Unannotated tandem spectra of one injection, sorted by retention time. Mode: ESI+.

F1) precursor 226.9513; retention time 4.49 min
INTENSE [above 40% of base peak]:
83.0841 / 55.0101
MODERATE [10-40%]:
84.9881 / 72.9581
FAINT [below 10%]:
91.0281

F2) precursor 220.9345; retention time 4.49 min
INTENSE [above 40% of base peak]:
91.0250 / 73.1050
FAINT [below 10%]:
207.0550 / 204.1010 / 137.1170 / 123.1380 / 102.1241 / 95.0760 / 75.0030 / 58.0650

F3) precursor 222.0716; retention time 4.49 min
INTENSE [above 40% of base peak]:
204.0500
MODERATE [10-40%]:
92.0691 / 74.0500 / 72.9840
FAINT [below 10%]:
202.0580 / 165.9900 / 100.0301

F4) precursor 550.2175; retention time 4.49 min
INTENSE [above 40% of base peak]:
371.8840 / 300.9960 / 241.1900 / 240.8441 / 240.0510 / 238.9340 / 227.0161 / 225.9340 / 223.0960 / 221.0690

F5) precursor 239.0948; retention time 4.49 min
INTENSE [above 40% of base peak]:
221.9751 / 183.9130 / 124.9211 / 117.0381 / 99.0030 / 86.0981
MODERATE [10-40%]:
134.8581 / 126.0250 / 91.9230 / 72.9640

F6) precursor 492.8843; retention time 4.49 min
INTENSE [above 40% of base peak]:
289.0300 / 220.8631
MODERATE [10-40%]:
90.9491
FAINT [below 10%]:
404.7140 / 356.7550 / 351.8370 / 319.9440 / 285.0511 / 202.1651 / 80.9481

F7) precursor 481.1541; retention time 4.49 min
INTENSE [above 40% of base peak]:
416.4191 / 413.0661 / 375.2530 / 358.0540 / 302.0011 / 280.0221 / 276.7610 / 236.9200 / 228.0941
MODERATE [10-40%]:
301.1150

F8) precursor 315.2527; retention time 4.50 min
INTENSE [above 40% of base peak]:
216.1600
MODERATE [10-40%]:
176.0510 / 159.0480 / 102.0831
FAINT [below 10%]:
260.2590 / 184.1650 / 84.0730 / 80.9851 / 57.0200 / 54.9290

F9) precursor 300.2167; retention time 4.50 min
INTENSE [above 40% of base peak]:
216.1080 / 202.1240 / 158.9860 / 142.9870 / 123.1250 / 102.1100
MODERATE [10-40%]:
282.0010 / 99.0240 / 86.0210 / 81.0310

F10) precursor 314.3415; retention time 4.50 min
INTENSE [above 40% of base peak]:
225.0831 / 91.0120 / 81.0691 / 54.9971
MODERATE [10-40%]:
149.9940 / 148.9510 / 92.1151
FAINT [below 10%]:
153.0150 / 99.0610 / 79.0380

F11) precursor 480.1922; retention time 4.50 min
INTENSE [above 40% of base peak]:
373.0680 / 371.0710 / 303.3200 / 298.7740 / 297.0840 / 241.0341 / 224.9401 / 223.1030 / 148.9150
MODERATE [10-40%]:
151.0500

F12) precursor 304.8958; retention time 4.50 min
INTENSE [above 40% of base peak]:
164.0320
MODERATE [10-40%]:
123.1280 / 102.1291
FAINT [below 10%]:
202.1660 / 144.8981 / 142.9050 / 91.0070 / 84.1120 / 81.1110

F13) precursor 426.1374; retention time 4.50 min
INTENSE [above 40% of base peak]:
271.0760 / 229.0340 / 101.1051
MODERATE [10-40%]:
348.9000 / 284.9750 / 259.9071 / 254.9100 / 243.8300 / 220.9730 / 71.0101

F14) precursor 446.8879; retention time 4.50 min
INTENSE [above 40% of base peak]:
360.9820
MODERATE [10-40%]:
360.1030 / 359.0091 / 242.9581 / 224.9700 / 167.0150 / 148.9770 / 99.0571 / 91.0490 / 72.9810

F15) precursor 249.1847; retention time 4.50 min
INTENSE [above 40% of base peak]:
231.9851 / 227.0450 / 202.0361 / 144.9991 / 123.0760 / 101.0700 / 98.9730 / 83.9260 / 81.0460 / 57.9070

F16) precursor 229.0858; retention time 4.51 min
INTENSE [above 40% of base peak]:
229.0871 / 100.0981
MODERATE [10-40%]:
114.1050 / 108.0731 / 69.0441 / 54.9420
FAINT [below 10%]:
142.0161 / 115.1451 / 95.1240 / 88.0501

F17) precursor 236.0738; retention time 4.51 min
INTENSE [above 40% of base peak]:
219.0090 / 140.9050 / 56.9370
MODERATE [10-40%]:
180.0970 / 179.1320 / 95.0290 / 57.9650
FAINT [below 10%]:
76.9870 / 58.9930 / 55.9510

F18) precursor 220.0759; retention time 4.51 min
INTENSE [above 40% of base peak]:
202.0300 / 96.0690 / 95.0591
MODERATE [10-40%]:
141.9971 / 141.0010 / 105.9531 / 105.0530 / 78.0520 / 77.0621
FAINT [below 10%]:
162.9711

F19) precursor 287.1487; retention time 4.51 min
INTENSE [above 40% of base peak]:
111.0591 / 99.0630 / 69.0210
MODERATE [10-40%]:
225.0470 / 215.1820 / 188.9970 / 112.9951 / 80.9310 / 73.0890 / 55.0660

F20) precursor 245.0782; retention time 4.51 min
INTENSE [above 40% of base peak]:
222.0611 / 203.9980
MODERATE [10-40%]:
163.0250 / 144.9960 / 99.1011 / 83.9950 / 82.9520 / 54.9770
FAINT [below 10%]:
160.9140 / 140.1021

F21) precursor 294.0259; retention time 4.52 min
INTENSE [above 40% of base peak]:
225.0240
MODERATE [10-40%]:
227.0220 / 91.0011 / 72.9811
FAINT [below 10%]:
216.1560 / 202.1270 / 143.0430 / 123.0020 / 81.0640 / 56.9611

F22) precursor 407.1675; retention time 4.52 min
INTENSE [above 40% of base peak]:
407.1721
MODERATE [10-40%]:
356.6530 / 102.0201
FAINT [below 10%]:
357.3441 / 357.0150 / 307.2300 / 270.9890 / 201.9391 / 135.0410 / 123.1040

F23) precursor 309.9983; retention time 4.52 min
INTENSE [above 40% of base peak]:
163.9581 / 58.9751
MODERATE [10-40%]:
292.1430 / 265.1530 / 237.9810 / 166.1231 / 145.0451 / 102.1330 / 80.9920 / 60.0170

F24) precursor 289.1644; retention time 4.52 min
INTENSE [above 40% of base peak]:
90.9801
MODERATE [10-40%]:
289.1650 / 166.0471 / 148.0990 / 99.0071
FAINT [below 10%]:
271.2921 / 221.0800 / 94.9980 / 56.9460 / 54.9690

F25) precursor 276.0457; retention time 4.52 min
INTENSE [above 40% of base peak]:
222.0780 / 204.0721 / 98.9070
MODERATE [10-40%]:
257.9550 / 230.0991 / 122.9380
FAINT [below 10%]:
233.9561 / 202.0340 / 124.9930 / 91.0530

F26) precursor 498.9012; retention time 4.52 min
INTENSE [above 40% of base peak]:
226.9020 / 158.8451
MODERATE [10-40%]:
334.7310 / 295.0790 / 215.9981 / 123.1280 / 90.8771
FAINT [below 10%]:
431.0370 / 367.1981 / 201.8641

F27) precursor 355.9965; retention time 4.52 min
INTENSE [above 40% of base peak]:
285.9840 / 285.0431 / 232.8760 / 91.0250 / 73.0040
MODERATE [10-40%]:
269.7870 / 249.2170 / 215.0830 / 92.0281 / 73.8970

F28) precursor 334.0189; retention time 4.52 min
INTENSE [above 40% of base peak]:
210.9510
MODERATE [10-40%]:
316.0331 / 228.7380
FAINT [below 10%]:
285.3000 / 231.8751 / 192.8080 / 164.0561 / 135.0631 / 96.9500 / 84.9590

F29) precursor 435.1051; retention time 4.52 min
INTENSE [above 40% of base peak]:
334.7510 / 202.0350 / 163.9960 / 102.0831 / 99.0130
MODERATE [10-40%]:
385.0580 / 335.2250 / 285.2281 / 284.6931 / 283.9871

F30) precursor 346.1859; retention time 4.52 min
INTENSE [above 40% of base peak]:
246.0540 / 223.1190 / 222.1140 / 102.1141
MODERATE [10-40%]:
206.1370 / 204.9510 / 145.0590 / 123.0700 / 99.0310 / 86.9810

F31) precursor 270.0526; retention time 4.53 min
INTENSE [above 40% of base peak]:
100.0480 / 99.0360
MODERATE [10-40%]:
158.1760 / 88.0800 / 70.9940 / 57.0180 / 55.9101 / 54.9350
FAINT [below 10%]:
216.0260 / 164.0860

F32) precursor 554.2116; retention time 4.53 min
INTENSE [above 40% of base peak]:
413.2791 / 299.0471 / 296.9171 / 241.0360 / 240.1170 / 229.0710 / 226.9120 / 225.1550 / 222.9901 / 221.0460

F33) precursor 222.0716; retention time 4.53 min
INTENSE [above 40% of base peak]:
148.9951
MODERATE [10-40%]:
205.0320 / 93.0721 / 91.0880 / 73.0181
FAINT [below 10%]:
209.0730 / 177.0540 / 123.0961 / 75.0311 / 44.9451

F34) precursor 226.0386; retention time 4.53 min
INTENSE [above 40% of base peak]:
54.9981
MODERATE [10-40%]:
90.9830 / 84.9950 / 72.9810
FAINT [below 10%]:
209.2050 / 121.1430 / 109.0461 / 56.9810

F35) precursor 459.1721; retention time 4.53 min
INTENSE [above 40% of base peak]:
300.1211 / 246.0910 / 240.0630 / 239.1360 / 225.9720 / 224.9610 / 221.0210 / 216.1310 / 167.0240 / 148.8881

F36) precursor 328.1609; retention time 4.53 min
INTENSE [above 40% of base peak]:
239.1260 / 221.0730
MODERATE [10-40%]:
225.1020 / 99.0130
FAINT [below 10%]:
233.9820 / 216.2420 / 145.0000 / 142.9881 / 122.9640 / 69.0511

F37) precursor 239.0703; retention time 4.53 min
INTENSE [above 40% of base peak]:
221.1380 / 90.9491 / 89.0810 / 72.9710 / 44.9411
MODERATE [10-40%]:
132.9860 / 123.0180 / 104.9510 / 97.0570 / 56.9630

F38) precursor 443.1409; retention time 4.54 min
INTENSE [above 40% of base peak]:
203.0910
MODERATE [10-40%]:
185.1190 / 139.1070 / 70.9911
FAINT [below 10%]:
240.0730 / 239.1171 / 222.1030 / 149.1301 / 121.1480 / 56.9560

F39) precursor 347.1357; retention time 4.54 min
INTENSE [above 40% of base peak]:
224.9400 / 113.1441 / 99.0360
MODERATE [10-40%]:
331.3660 / 259.0760 / 224.0331 / 206.7911 / 168.8811 / 161.0370 / 117.0530

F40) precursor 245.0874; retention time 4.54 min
INTENSE [above 40% of base peak]:
115.0001 / 69.0570
MODERATE [10-40%]:
223.0240 / 205.0480 / 204.0680 / 164.0260 / 161.9160 / 102.0250 / 100.9780 / 83.0460

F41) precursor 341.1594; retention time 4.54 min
INTENSE [above 40% of base peak]:
220.1131 / 202.0060
MODERATE [10-40%]:
163.0630 / 143.0261 / 123.1521 / 105.1320 / 102.0301 / 98.9490 / 91.1270 / 72.9520

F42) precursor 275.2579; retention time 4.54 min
INTENSE [above 40% of base peak]:
257.1810 / 233.2811 / 215.1421 / 201.1611 / 177.0800 / 122.9550 / 121.0340 / 85.0350 / 84.0071 / 56.9900

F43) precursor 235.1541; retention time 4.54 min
INTENSE [above 40% of base peak]:
179.0811 / 56.9991
MODERATE [10-40%]:
123.0800 / 102.0710 / 86.0780
FAINT [below 10%]:
217.0681 / 133.1501 / 101.0780 / 81.0260 / 69.0770

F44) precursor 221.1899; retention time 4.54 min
INTENSE [above 40% of base peak]:
91.0680 / 73.0370
MODERATE [10-40%]:
95.0291
FAINT [below 10%]:
204.0210 / 161.0860 / 123.0380 / 104.9630 / 102.1210 / 74.9911 / 57.9470

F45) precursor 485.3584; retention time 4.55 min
INTENSE [above 40% of base peak]:
185.2231 / 184.1810
MODERATE [10-40%]:
464.2660 / 385.2830 / 356.8320 / 273.2100 / 203.2111 / 120.0860 / 102.0300 / 71.0650

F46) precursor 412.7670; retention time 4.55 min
INTENSE [above 40% of base peak]:
312.6690 / 202.0431 / 57.9530
MODERATE [10-40%]:
366.9911 / 341.0551 / 284.2350 / 209.0091 / 143.1841 / 140.0520 / 80.9220

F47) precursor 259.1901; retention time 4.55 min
INTENSE [above 40% of base peak]:
215.1370 / 213.0740 / 175.1580 / 159.0930 / 135.0870 / 129.0760 / 110.9960 / 101.0450 / 68.9660 / 56.9300

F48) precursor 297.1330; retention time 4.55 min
INTENSE [above 40% of base peak]:
227.0430
MODERATE [10-40%]:
281.0391 / 228.9970 / 226.0390 / 224.9890 / 91.0170 / 81.0320 / 73.0270 / 56.9760 / 54.9800

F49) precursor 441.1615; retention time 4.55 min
INTENSE [above 40% of base peak]:
335.1650 / 334.7000 / 216.1370 / 202.1740 / 123.0780 / 102.0791
MODERATE [10-40%]:
285.1570 / 284.1640 / 184.1160 / 99.0381

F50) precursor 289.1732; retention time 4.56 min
INTENSE [above 40% of base peak]:
90.9510
MODERATE [10-40%]:
271.1381 / 220.9281 / 99.0820
FAINT [below 10%]:
166.0321 / 148.0250 / 124.9580 / 109.0610 / 83.0090 / 54.9730

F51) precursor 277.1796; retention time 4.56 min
INTENSE [above 40% of base peak]:
260.1050 / 236.2760 / 123.1090 / 59.9580
MODERATE [10-40%]:
202.1461 / 163.9270 / 159.1000 / 157.9010 / 57.9910 / 57.0211

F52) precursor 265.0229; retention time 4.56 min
INTENSE [above 40% of base peak]:
144.9321 / 123.0770 / 101.9771 / 98.9590 / 81.0400
MODERATE [10-40%]:
215.1341 / 193.0550 / 158.9870 / 58.9790 / 56.9930

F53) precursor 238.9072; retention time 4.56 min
INTENSE [above 40% of base peak]:
221.1310 / 90.9840
MODERATE [10-40%]:
133.0841 / 105.0260 / 95.0610 / 88.9770 / 73.0750 / 58.9381 / 56.9940
FAINT [below 10%]:
80.9690

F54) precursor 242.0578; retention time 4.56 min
INTENSE [above 40% of base peak]:
216.0621 / 175.9160 / 157.8430 / 126.1141 / 86.0200
MODERATE [10-40%]:
213.8740 / 160.0180 / 158.1931 / 114.0130 / 56.9831

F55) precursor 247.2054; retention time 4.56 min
INTENSE [above 40% of base peak]:
224.0771
MODERATE [10-40%]:
218.9770 / 175.1060 / 100.1301
FAINT [below 10%]:
229.0800 / 148.9800 / 115.0891 / 108.9790 / 69.0060 / 58.9401

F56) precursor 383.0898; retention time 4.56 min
INTENSE [above 40% of base peak]:
261.0230 / 243.1510 / 242.0180 / 216.9190 / 215.9631 / 59.0260
MODERATE [10-40%]:
285.2650 / 242.7270 / 184.1711 / 126.0381

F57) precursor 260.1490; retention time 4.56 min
INTENSE [above 40% of base peak]:
113.0141 / 54.9280
MODERATE [10-40%]:
216.0880 / 176.0340 / 159.9300
FAINT [below 10%]:
242.8900 / 218.0030 / 214.1140 / 182.7930 / 111.0560

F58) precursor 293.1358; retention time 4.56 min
INTENSE [above 40% of base peak]:
202.0060 / 101.0740
MODERATE [10-40%]:
193.0280 / 149.0360 / 145.0281 / 123.0540 / 102.1330 / 58.9281 / 56.9720
FAINT [below 10%]:
57.9450

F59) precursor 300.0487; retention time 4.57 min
INTENSE [above 40% of base peak]:
216.1530 / 202.0741 / 159.0860 / 143.0741 / 123.0581 / 102.0861
MODERATE [10-40%]:
250.1560 / 85.0340 / 81.0800 / 56.9730

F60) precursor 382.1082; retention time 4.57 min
INTENSE [above 40% of base peak]:
241.0691
MODERATE [10-40%]:
363.8751 / 287.8660 / 270.2630 / 268.1560 / 258.9170 / 223.2810 / 156.9561 / 101.0320 / 58.9230

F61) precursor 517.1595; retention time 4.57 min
INTENSE [above 40% of base peak]:
239.1180 / 224.9170 / 221.1501
MODERATE [10-40%]:
449.4451 / 355.0150 / 295.1260 / 285.0070 / 238.7320 / 91.0220 / 72.9881

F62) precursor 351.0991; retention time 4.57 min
INTENSE [above 40% of base peak]:
227.9850 / 101.1090
MODERATE [10-40%]:
333.1430 / 300.8891 / 143.1060 / 90.8920
FAINT [below 10%]:
233.0070 / 193.0680 / 146.9690 / 102.1090

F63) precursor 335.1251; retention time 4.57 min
INTENSE [above 40% of base peak]:
318.0770 / 212.8760 / 151.0970 / 84.9480 / 84.0650
MODERATE [10-40%]:
262.1130 / 241.1060 / 230.9160 / 225.7890 / 148.9550

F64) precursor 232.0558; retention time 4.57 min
INTENSE [above 40% of base peak]:
204.0780
MODERATE [10-40%]:
230.0090 / 221.9530 / 206.0650 / 193.9341 / 176.0001 / 150.0040 / 99.1160 / 90.9320 / 56.9620

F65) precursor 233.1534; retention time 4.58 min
INTENSE [above 40% of base peak]:
215.0081 / 186.8881 / 177.0410 / 173.0831 / 158.8811 / 144.9460 / 109.1350 / 94.9570 / 84.9490 / 56.9450

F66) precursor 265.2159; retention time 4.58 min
INTENSE [above 40% of base peak]:
159.0601 / 123.0770 / 102.0861 / 99.0240 / 56.9560
MODERATE [10-40%]:
215.2131 / 176.9310 / 145.0730 / 85.0211 / 80.9560

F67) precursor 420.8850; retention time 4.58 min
INTENSE [above 40% of base peak]:
343.3981 / 284.8930 / 284.1341 / 226.8710 / 216.7871 / 202.0691 / 123.0660 / 90.9351 / 80.8980 / 58.0661

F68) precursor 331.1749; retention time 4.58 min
INTENSE [above 40% of base peak]:
331.1700 / 99.0331
MODERATE [10-40%]:
271.1210 / 108.0870 / 90.9800
FAINT [below 10%]:
238.0231 / 229.0650 / 149.0060 / 92.0041 / 81.0720

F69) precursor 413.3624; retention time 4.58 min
INTENSE [above 40% of base peak]:
413.3600
MODERATE [10-40%]:
313.3321 / 301.1030 / 111.0300 / 85.0981 / 70.9580
FAINT [below 10%]:
171.0570 / 129.0060 / 102.1270 / 56.9660

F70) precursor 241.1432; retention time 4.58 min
INTENSE [above 40% of base peak]:
223.0820 / 213.0181 / 97.0220 / 90.9591 / 82.9970 / 68.9660 / 57.0050 / 54.9900
MODERATE [10-40%]:
149.0790 / 71.0411

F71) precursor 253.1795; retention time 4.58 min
INTENSE [above 40% of base peak]:
230.8571 / 198.0051 / 195.1710 / 160.9890 / 105.1391 / 99.0021 / 95.0860 / 81.0810 / 68.9971 / 56.9930

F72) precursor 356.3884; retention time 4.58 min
INTENSE [above 40% of base peak]:
285.9470 / 91.0360 / 73.0140
MODERATE [10-40%]:
285.1440 / 249.0310 / 176.1550 / 161.0600 / 122.9180 / 92.0400 / 57.0280

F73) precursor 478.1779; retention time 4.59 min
INTENSE [above 40% of base peak]:
371.1070 / 301.1200 / 299.0351 / 297.0810 / 241.0600 / 227.0000 / 224.9780 / 223.0511 / 148.9790
MODERATE [10-40%]:
166.9400

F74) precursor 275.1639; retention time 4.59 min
INTENSE [above 40% of base peak]:
165.1130 / 159.1891 / 135.0331 / 123.0700 / 106.9980 / 105.0370 / 94.9821 / 90.8781 / 71.0490 / 56.9830

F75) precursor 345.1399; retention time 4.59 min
INTENSE [above 40% of base peak]:
222.0381
MODERATE [10-40%]:
203.9841
FAINT [below 10%]:
245.3030 / 102.1000

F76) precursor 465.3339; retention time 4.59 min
INTENSE [above 40% of base peak]:
432.9740 / 363.0590 / 362.7510 / 362.0331 / 360.9270 / 344.9710 / 184.0830 / 134.9550
MODERATE [10-40%]:
366.1430 / 359.1750

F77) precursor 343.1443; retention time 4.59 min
INTENSE [above 40% of base peak]:
220.0780 / 201.9940 / 163.0670
MODERATE [10-40%]:
326.9580 / 143.0720 / 123.0700 / 104.9420 / 102.0811 / 91.0680 / 72.9990

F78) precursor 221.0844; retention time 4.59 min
INTENSE [above 40% of base peak]:
149.0231
MODERATE [10-40%]:
205.1030 / 91.0660 / 72.9860
FAINT [below 10%]:
177.0750 / 121.1390 / 100.0190 / 95.1100 / 93.0230 / 75.0350

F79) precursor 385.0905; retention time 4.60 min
INTENSE [above 40% of base peak]:
334.7090 / 225.0040 / 102.0701
MODERATE [10-40%]:
335.2340 / 239.0461 / 234.1870 / 221.1440 / 202.0511 / 184.1730 / 123.0741

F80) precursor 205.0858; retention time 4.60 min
INTENSE [above 40% of base peak]:
99.9940 / 54.9161
MODERATE [10-40%]:
174.0290 / 168.1350 / 150.0560 / 147.9510 / 88.0170 / 86.0581
FAINT [below 10%]:
188.0850 / 159.8820

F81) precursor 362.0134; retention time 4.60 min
INTENSE [above 40% of base peak]:
90.9680
MODERATE [10-40%]:
220.8201 / 190.9330 / 164.0201 / 113.0361
FAINT [below 10%]:
293.1521 / 231.9220 / 141.9401 / 102.0451 / 99.0631

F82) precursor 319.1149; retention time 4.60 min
INTENSE [above 40% of base peak]:
98.9780
MODERATE [10-40%]:
301.3610 / 301.0470 / 175.1650 / 123.1640 / 90.9160 / 74.9631 / 57.0781
FAINT [below 10%]:
208.7670 / 190.1440

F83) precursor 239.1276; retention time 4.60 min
INTENSE [above 40% of base peak]:
239.1301
MODERATE [10-40%]:
221.1270 / 105.1070 / 90.9660 / 88.9670 / 73.0000 / 56.9820
FAINT [below 10%]:
133.0161 / 122.9930 / 95.0941

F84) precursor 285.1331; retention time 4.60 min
INTENSE [above 40% of base peak]:
268.9561 / 244.0900 / 159.9160 / 144.0050 / 143.1230 / 142.0010 / 98.9880 / 88.0160 / 84.9010 / 84.0820

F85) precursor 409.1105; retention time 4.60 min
INTENSE [above 40% of base peak]:
271.0310 / 228.8801
MODERATE [10-40%]:
246.9270
FAINT [below 10%]:
341.1001 / 340.7130 / 288.9541 / 272.9230

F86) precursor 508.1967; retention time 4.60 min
INTENSE [above 40% of base peak]:
508.1931 / 243.8840
MODERATE [10-40%]:
419.1970 / 367.3631 / 366.8710 / 336.3651 / 330.1820 / 244.2130 / 228.2291 / 226.1120

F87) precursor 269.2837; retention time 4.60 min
INTENSE [above 40% of base peak]:
99.0510
MODERATE [10-40%]:
54.9151
FAINT [below 10%]:
125.1640 / 97.0120 / 83.0320 / 81.0301 / 68.9601 / 56.9710

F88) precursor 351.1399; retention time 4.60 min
INTENSE [above 40% of base peak]:
228.0771 / 101.0991
MODERATE [10-40%]:
236.7380 / 202.0000 / 90.9670 / 58.9180
FAINT [below 10%]:
215.0060 / 165.1251 / 143.1621 / 102.1240

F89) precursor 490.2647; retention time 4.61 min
INTENSE [above 40% of base peak]:
99.0130
MODERATE [10-40%]:
419.8430 / 390.1390 / 347.7601 / 265.0261 / 245.9600
FAINT [below 10%]:
453.9900 / 385.2121 / 88.0460 / 81.0961

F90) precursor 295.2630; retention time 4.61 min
INTENSE [above 40% of base peak]:
225.1160
MODERATE [10-40%]:
226.9750 / 91.0741 / 73.0370
FAINT [below 10%]:
123.1270 / 56.9891

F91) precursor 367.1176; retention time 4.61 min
INTENSE [above 40% of base peak]:
243.9810 / 226.0531
MODERATE [10-40%]:
84.9891
FAINT [below 10%]:
261.9831

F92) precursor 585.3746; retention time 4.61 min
INTENSE [above 40% of base peak]:
485.1530 / 284.2300 / 202.0840 / 184.2130 / 102.0750
MODERATE [10-40%]:
567.5651 / 385.2260 / 302.1981 / 166.0370 / 122.9970

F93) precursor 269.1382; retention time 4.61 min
INTENSE [above 40% of base peak]:
99.0380
MODERATE [10-40%]:
164.0260 / 158.0530 / 100.0790 / 56.9011 / 55.9430
FAINT [below 10%]:
227.9791 / 88.0391 / 81.9681 / 59.9170

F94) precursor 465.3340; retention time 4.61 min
INTENSE [above 40% of base peak]:
448.9380 / 183.9940 / 166.0750 / 102.0790
MODERATE [10-40%]:
427.1080 / 416.1980 / 385.2080 / 307.9691 / 180.8520 / 131.0441

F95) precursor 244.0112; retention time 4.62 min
INTENSE [above 40% of base peak]:
164.0440 / 114.9960 / 68.9840
MODERATE [10-40%]:
218.1870 / 204.8900 / 203.9940 / 161.9040 / 102.0940 / 84.1081 / 73.0490

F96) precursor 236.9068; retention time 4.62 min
INTENSE [above 40% of base peak]:
219.9630 / 219.1370 / 201.1220 / 179.1190 / 135.1720 / 110.9720 / 94.9730 / 90.9510 / 80.9691 / 58.9590

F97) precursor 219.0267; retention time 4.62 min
INTENSE [above 40% of base peak]:
95.1131
MODERATE [10-40%]:
140.9630 / 105.0940 / 77.0270

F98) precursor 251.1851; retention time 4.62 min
INTENSE [above 40% of base peak]:
59.0010
MODERATE [10-40%]:
235.0540 / 234.0160 / 229.0200 / 223.9780 / 195.9630 / 101.0130 / 98.9520 / 59.9960 / 57.0650

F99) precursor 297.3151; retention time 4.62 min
INTENSE [above 40% of base peak]:
226.9841 / 225.1060 / 54.9190
MODERATE [10-40%]:
283.1310 / 226.1100 / 91.0220 / 81.0370 / 72.9601 / 68.9521 / 56.9420

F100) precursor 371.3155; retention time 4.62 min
INTENSE [above 40% of base peak]:
356.9661 / 355.0871 / 287.0300 / 91.0541 / 73.0720
MODERATE [10-40%]:
285.0800 / 147.0280 / 130.1510 / 129.0430 / 110.9751

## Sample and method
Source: Homo sapiens
Instrument: Orbitrap Eclipse
Preparation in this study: NIST SRM 1950 plasma lipid extract, capillary nanoLC, nanoelectrospray, Orbitrap Eclipse; data-dependent MS/MS acquired in Orbitrap or linear ion trap.
Sample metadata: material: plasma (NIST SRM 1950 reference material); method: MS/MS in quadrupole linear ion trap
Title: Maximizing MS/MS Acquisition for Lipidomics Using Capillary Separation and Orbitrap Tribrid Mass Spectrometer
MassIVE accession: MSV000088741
